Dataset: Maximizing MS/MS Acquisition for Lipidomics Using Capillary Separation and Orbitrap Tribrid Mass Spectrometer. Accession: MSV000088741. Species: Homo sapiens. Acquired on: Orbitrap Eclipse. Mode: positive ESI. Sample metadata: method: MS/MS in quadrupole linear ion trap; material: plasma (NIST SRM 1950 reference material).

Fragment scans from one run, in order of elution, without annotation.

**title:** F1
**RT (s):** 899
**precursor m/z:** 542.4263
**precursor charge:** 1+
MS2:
484.2790(100)
146.9870(62)
338.3021(40)
86.0930(16)
483.2960(16)
337.3290(9)
360.3141(9)
147.9760(6)
87.0991(4)
359.2220(3)
133.0891(3)
104.1401(2)
89.0760(2)
$$$$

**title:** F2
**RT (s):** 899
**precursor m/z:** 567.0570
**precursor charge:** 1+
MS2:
508.2721(100)
104.0721(50)
507.2680(13)
105.1001(12)
86.1080(6)
146.9510(6)
507.8300(3)
384.3411(2)
$$$$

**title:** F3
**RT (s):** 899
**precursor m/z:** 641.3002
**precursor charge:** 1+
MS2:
585.3000(100)
529.1901(72)
379.1130(40)
299.1260(39)
511.2820(32)
243.0921(20)
567.1990(17)
355.1530(16)
281.0910(15)
435.1990(13)
455.1120(12)
473.1121(11)
225.0040(11)
322.9570(7)
$$$$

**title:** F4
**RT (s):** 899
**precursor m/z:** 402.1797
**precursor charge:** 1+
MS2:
185.0430(100)
128.9951(93)
156.9160(61)
99.0360(59)
296.1031(58)
226.0441(57)
225.0721(56)
240.0810(42)
239.1410(38)
222.0940(38)
299.9970(33)
121.0790(31)
139.0020(28)
221.0540(28)
$$$$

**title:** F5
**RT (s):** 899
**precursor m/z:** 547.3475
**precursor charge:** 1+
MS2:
119.0981(100)
184.0661(47)
87.0620(34)
186.0670(30)
185.1301(25)
133.0611(24)
529.3410(18)
89.0500(16)
292.2680(11)
530.3660(10)
106.1350(8)
404.1830(8)
291.2880(7)
165.0690(6)
$$$$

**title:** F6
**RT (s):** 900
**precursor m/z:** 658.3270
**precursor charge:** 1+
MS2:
585.2620(100)
641.3350(91)
529.1450(45)
89.0531(34)
132.9820(30)
379.1330(22)
299.0870(18)
567.1350(14)
177.1250(14)
511.2031(12)
435.2110(11)
71.0890(10)
355.2300(8)
262.0590(8)
$$$$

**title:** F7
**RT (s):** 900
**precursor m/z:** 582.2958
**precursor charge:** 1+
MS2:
104.0480(100)
523.2291(31)
104.9800(16)
61.9821(13)
565.0421(11)
60.9660(5)
382.3630(4)
$$$$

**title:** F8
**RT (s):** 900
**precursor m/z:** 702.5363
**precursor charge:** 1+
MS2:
133.1190(100)
89.0451(94)
507.2550(68)
104.1231(48)
71.0680(39)
85.0770(31)
177.0621(31)
566.3311(25)
87.0131(20)
685.4880(15)
221.1270(11)
227.1521(11)
222.9410(10)
228.2181(9)
$$$$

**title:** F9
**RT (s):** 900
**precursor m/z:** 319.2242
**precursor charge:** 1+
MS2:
99.0321(100)
95.0611(62)
56.9850(58)
120.9960(54)
81.0151(53)
109.1451(51)
91.0480(48)
301.1300(46)
71.0991(35)
119.0850(34)
107.0891(32)
93.0170(28)
133.0990(28)
273.2601(26)
$$$$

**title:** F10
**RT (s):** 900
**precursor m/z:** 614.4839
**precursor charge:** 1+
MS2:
133.0540(100)
89.0360(70)
227.1730(41)
177.1150(36)
71.0030(31)
85.0970(22)
597.5390(21)
175.1780(16)
104.1351(14)
415.2220(12)
445.0850(10)
310.3210(9)
221.0851(8)
142.0650(8)
$$$$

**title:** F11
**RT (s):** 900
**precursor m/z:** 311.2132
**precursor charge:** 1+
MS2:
238.9940(100)
255.1781(85)
221.0520(80)
224.9821(42)
199.1290(23)
72.9760(19)
91.0060(18)
56.9690(17)
69.0331(16)
95.0800(14)
83.1101(11)
109.0821(11)
293.2170(10)
121.1340(9)
$$$$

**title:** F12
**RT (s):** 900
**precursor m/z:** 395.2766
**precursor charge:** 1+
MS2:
84.9510(100)
339.1711(58)
377.2640(47)
56.9910(19)
359.2660(18)
70.9461(18)
335.3180(18)
85.9430(18)
121.0160(17)
225.0570(15)
68.9650(15)
95.0630(15)
133.0440(14)
321.1871(13)
$$$$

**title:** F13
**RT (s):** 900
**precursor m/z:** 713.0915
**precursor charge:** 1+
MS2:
164.0570(100)
572.0560(42)
115.0180(11)
433.2511(7)
99.1051(5)
465.8860(5)
371.0571(5)
485.4640(4)
353.7860(4)
419.8831(4)
338.3491(3)
626.9811(3)
657.4210(3)
202.2050(3)
$$$$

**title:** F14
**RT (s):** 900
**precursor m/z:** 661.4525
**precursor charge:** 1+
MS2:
89.1100(100)
133.1300(71)
291.2400(57)
247.2231(45)
87.0060(27)
84.9990(24)
71.0160(23)
165.0060(16)
147.0140(14)
121.0400(14)
177.1340(13)
163.0271(8)
209.0670(8)
149.0700(8)
$$$$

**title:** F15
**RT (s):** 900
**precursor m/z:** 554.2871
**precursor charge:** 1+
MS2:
414.2891(100)
119.0821(36)
133.0530(14)
413.2751(12)
86.9681(12)
537.3010(7)
93.1150(7)
95.0490(6)
414.7511(6)
455.2321(6)
123.0710(6)
66.9881(6)
109.0541(6)
103.0370(5)
$$$$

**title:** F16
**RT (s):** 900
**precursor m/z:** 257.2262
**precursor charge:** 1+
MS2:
201.1521(100)
56.9840(52)
108.0210(51)
187.1730(36)
159.1400(35)
109.1080(34)
173.1430(32)
81.0810(32)
147.0610(30)
69.0060(26)
145.0450(25)
95.0190(24)
183.1400(23)
71.0121(22)
$$$$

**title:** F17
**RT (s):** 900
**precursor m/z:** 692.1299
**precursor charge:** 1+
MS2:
645.2791(100)
168.0621(81)
644.2711(72)
152.0800(21)
170.1310(20)
152.9920(18)
196.0591(18)
646.1271(14)
111.0240(13)
107.0891(10)
184.1470(8)
507.1100(7)
444.1360(7)
150.0160(7)
$$$$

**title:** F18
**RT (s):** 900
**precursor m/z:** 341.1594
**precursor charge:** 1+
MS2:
99.0691(100)
73.0041(97)
91.0110(90)
285.1560(46)
324.9940(37)
54.9630(19)
323.1870(16)
81.0680(15)
95.1100(15)
229.0900(13)
69.0710(13)
83.0820(9)
85.0730(9)
56.9771(9)
$$$$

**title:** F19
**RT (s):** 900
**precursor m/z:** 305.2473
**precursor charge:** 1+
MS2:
111.0591(100)
69.0380(39)
113.0151(9)
199.1200(7)
54.9191(6)
286.1551(5)
99.0340(5)
175.0150(4)
216.1850(4)
56.9471(3)
244.1850(3)
215.1441(3)
287.1470(3)
109.0820(3)
$$$$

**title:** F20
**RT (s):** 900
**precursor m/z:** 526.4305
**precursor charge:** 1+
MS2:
385.2981(100)
227.2171(26)
61.9460(19)
354.2860(14)
86.1040(10)
133.0831(10)
93.0910(7)
131.1190(7)
173.1190(7)
91.0551(6)
67.0030(6)
95.0741(6)
119.0831(6)
107.1211(6)
$$$$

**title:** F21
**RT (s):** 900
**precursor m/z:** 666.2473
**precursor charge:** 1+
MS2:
648.2230(100)
345.9750(82)
226.0450(78)
526.3790(61)
127.0590(56)
125.9710(50)
243.1171(50)
86.0960(46)
102.1240(38)
187.9320(37)
545.1210(37)
505.0630(32)
305.9731(32)
261.1011(30)
$$$$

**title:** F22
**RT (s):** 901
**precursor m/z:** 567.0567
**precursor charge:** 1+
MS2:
104.0971(100)
184.0470(89)
509.3350(67)
508.3070(16)
105.1001(12)
86.0411(12)
550.2980(11)
146.9671(4)
106.0561(3)
508.8860(2)
125.0741(2)
$$$$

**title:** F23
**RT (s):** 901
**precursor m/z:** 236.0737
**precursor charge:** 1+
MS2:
219.0250(100)
140.9720(47)
95.1030(43)
57.0210(39)
180.0520(31)
179.0161(13)
77.0070(12)
104.1050(9)
218.1730(9)
105.0371(8)
56.0580(8)
58.0030(8)
221.1870(7)
80.9930(6)
$$$$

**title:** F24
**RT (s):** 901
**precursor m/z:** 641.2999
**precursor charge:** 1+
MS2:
586.3110(100)
530.0980(73)
299.0100(38)
529.0670(37)
306.0990(37)
379.0660(27)
512.2490(25)
585.3110(23)
568.1730(20)
300.0301(19)
511.1041(17)
242.8820(14)
355.1901(14)
104.0670(14)
$$$$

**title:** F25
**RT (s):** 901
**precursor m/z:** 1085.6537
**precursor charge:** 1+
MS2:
507.1511(100)
483.2581(96)
542.2920(82)
103.9960(68)
147.0340(53)
566.3051(42)
85.9320(24)
1067.5970(17)
937.5381(17)
337.1801(17)
437.3680(17)
198.1490(16)
651.0341(11)
511.5670(10)
$$$$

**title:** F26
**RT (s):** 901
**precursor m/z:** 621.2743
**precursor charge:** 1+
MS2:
565.2130(100)
509.1910(23)
433.0660(9)
377.1190(8)
453.1400(2)
$$$$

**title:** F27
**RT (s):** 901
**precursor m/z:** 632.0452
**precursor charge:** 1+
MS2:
572.1251(100)
83.0380(95)
142.0581(46)
111.0431(40)
507.8740(24)
184.1471(18)
104.0601(14)
571.6360(11)
494.2901(10)
572.7030(9)
564.7601(9)
571.0710(9)
627.3130(8)
475.8820(8)
$$$$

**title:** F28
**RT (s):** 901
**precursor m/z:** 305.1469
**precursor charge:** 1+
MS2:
57.0621(100)
287.2461(83)
71.0380(78)
269.1720(36)
109.0941(32)
123.0881(29)
121.1030(28)
89.0930(27)
135.1190(25)
83.0170(24)
95.0540(23)
107.0911(23)
201.1011(21)
68.9781(20)
$$$$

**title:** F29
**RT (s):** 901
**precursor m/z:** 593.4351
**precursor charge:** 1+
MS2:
593.4291(100)
89.0471(83)
133.1770(76)
576.4720(47)
292.1950(37)
291.1930(32)
183.9810(31)
293.2170(31)
133.9480(29)
147.0080(28)
90.0780(27)
248.2070(24)
135.0270(22)
71.0360(19)
$$$$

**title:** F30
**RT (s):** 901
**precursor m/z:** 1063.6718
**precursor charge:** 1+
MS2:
184.0280(100)
544.3430(21)
202.9610(12)
262.0400(7)
520.4410(6)
526.4891(5)
416.9061(5)
250.0011(5)
516.2370(4)
387.8890(4)
646.1000(4)
507.3460(4)
824.1940(3)
644.1490(3)
$$$$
